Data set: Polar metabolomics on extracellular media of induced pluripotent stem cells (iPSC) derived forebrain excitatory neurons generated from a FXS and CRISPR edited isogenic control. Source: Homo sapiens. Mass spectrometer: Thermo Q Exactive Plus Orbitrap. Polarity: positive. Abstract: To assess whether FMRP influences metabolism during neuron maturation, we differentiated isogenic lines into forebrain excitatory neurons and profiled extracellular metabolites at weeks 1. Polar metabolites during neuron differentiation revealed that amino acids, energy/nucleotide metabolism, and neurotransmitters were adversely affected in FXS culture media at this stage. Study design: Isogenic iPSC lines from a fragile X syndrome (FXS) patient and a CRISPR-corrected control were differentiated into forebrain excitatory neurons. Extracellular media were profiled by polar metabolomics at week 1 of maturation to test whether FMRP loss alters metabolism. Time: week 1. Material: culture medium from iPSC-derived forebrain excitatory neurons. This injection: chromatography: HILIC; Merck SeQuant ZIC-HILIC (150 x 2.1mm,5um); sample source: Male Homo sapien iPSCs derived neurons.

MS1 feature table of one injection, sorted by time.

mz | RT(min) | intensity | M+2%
169.142 | 8.58 | 4.1e4 | -
136.064 | 8.58 | 3.3e4 | -
154.061 | 8.58 | 3.3e4 | -
298.113 | 8.58 | 3.1e4 | -
138.055 | 8.61 | 6.9e4 | -
108.056 | 8.61 | 5.9e4 | -
183.989 | 8.61 | 5.8e4 | -
113.091 | 8.61 | 5.1e4 | -
168.012 | 8.61 | 4.9e4 | -
225.016 | 8.61 | 4.9e4 | -
305.070 | 8.61 | 4.6e4 | -
156.070 | 8.63 | 4.5e5 | -
87.045 | 8.63 | 1.5e5 | -
167.081 | 8.63 | 6.7e4 | -
287.028 | 8.63 | 5.6e4 | -
368.168 | 8.63 | 4.6e4 | -
133.097 | 8.63 | 4.3e4 | -
283.088 | 8.63 | 3.7e4 | -
97.040 | 8.65 | 1.2e5 | -
156.089 | 8.65 | 8.7e4 | -
156.139 | 8.65 | 8.2e4 | -
169.046 | 8.65 | 5.9e4 | -
312.048 | 8.65 | 4.7e4 | -
185.023 | 8.65 | 4.5e4 | -
156.056 | 8.68 | 1.1e5 | -
139.050 | 8.68 | 8.9e4 | -
404.063 | 8.68 | 5.7e4 | -
156.980 | 8.68 | 5.3e4 | -
180.033 | 8.68 | 5.2e4 | -
110.083 | 8.68 | 5.0e4 | -
321.048 | 8.68 | 4.6e4 | -
88.087 | 8.68 | 4.4e4 | -
130.098 | 8.68 | 4.2e4 | -
341.016 | 8.68 | 4.1e4 | -
173.041 | 8.68 | 3.3e4 | -
317.039 | 8.70 | 1.9e5 | -
110.068 | 8.70 | 1.5e5 | -
461.138 | 8.70 | 1.3e5 | -
156.097 | 8.70 | 1.3e5 | -
110.075 | 8.70 | 1.2e5 | -
382.068 | 8.70 | 1.1e5 | -
214.067 | 8.70 | 7.9e4 | -
234.065 | 8.70 | 4.1e4 | -
86.098 | 8.70 | 4.1e4 | -
110.064 | 8.70 | 4.0e4 | -
340.111 | 8.70 | 3.9e4 | -
466.046 | 8.70 | 3.7e4 | -
76.040 | 8.73 | 1.7e5 | -
126.066 | 8.73 | 1.6e5 | -
582.273 | 8.73 | 1.1e5 | -
260.055 | 8.73 | 9.7e4 | -
203.052 | 8.73 | 7.8e4 | -
288.994 | 8.73 | 5.4e4 | -
288.192 | 8.73 | 5.0e4 | -
244.078 | 8.73 | 4.7e4 | -
267.012 | 8.73 | 4.7e4 | -
257.041 | 8.73 | 4.6e4 | -
140.986 | 8.73 | 4.5e4 | -
179.093 | 8.73 | 4.2e4 | -
203.184 | 8.73 | 3.2e4 | -
135.067 | 8.75 | 1.8e5 | -
249.039 | 8.75 | 1.8e5 | -
138.066 | 8.75 | 1.6e5 | -
214.099 | 8.75 | 9.9e4 | -
338.104 | 8.75 | 8.7e4 | -
516.072 | 8.75 | 6.4e4 | -
602.132 | 8.75 | 4.3e4 | -
118.093 | 8.75 | 3.9e4 | -
131.082 | 8.75 | 3.9e4 | -
225.033 | 8.75 | 3.7e4 | -
153.077 | 8.77 | 4.6e5 | -
233.062 | 8.77 | 2.7e5 | -
111.069 | 8.77 | 2.2e5 | -
255.044 | 8.77 | 2.2e5 | -
277.038 | 8.77 | 1.9e5 | -
361.101 | 8.77 | 1.7e5 | -
198.088 | 8.77 | 1.6e5 | -
290.066 | 8.77 | 1.5e5 | -
398.046 | 8.77 | 1.2e5 | -
230.045 | 8.77 | 9.3e4 | -
180.062 | 8.77 | 9.3e4 | -
319.034 | 8.77 | 6.9e4 | -
219.029 | 8.77 | 6.8e4 | -
411.128 | 8.77 | 6.7e4 | -
360.086 | 8.77 | 6.6e4 | -
212.084 | 8.77 | 6.6e4 | -
129.139 | 8.77 | 5.6e4 | -
354.082 | 8.77 | 4.8e4 | -
339.107 | 8.77 | 4.2e4 | -
367.164 | 8.80 | 3.8e5 | -
271.021 | 8.80 | 3.1e5 | -
179.154 | 8.80 | 2.0e5 | -
115.088 | 8.80 | 1.9e5 | -
339.021 | 8.80 | 1.2e5 | -
148.060 | 8.80 | 1.2e5 | -
88.058 | 8.80 | 1.2e5 | -
118.061 | 8.80 | 8.3e4 | -
265.155 | 8.80 | 5.8e4 | -
184.060 | 8.80 | 5.3e4 | -
267.050 | 8.80 | 5.3e4 | -
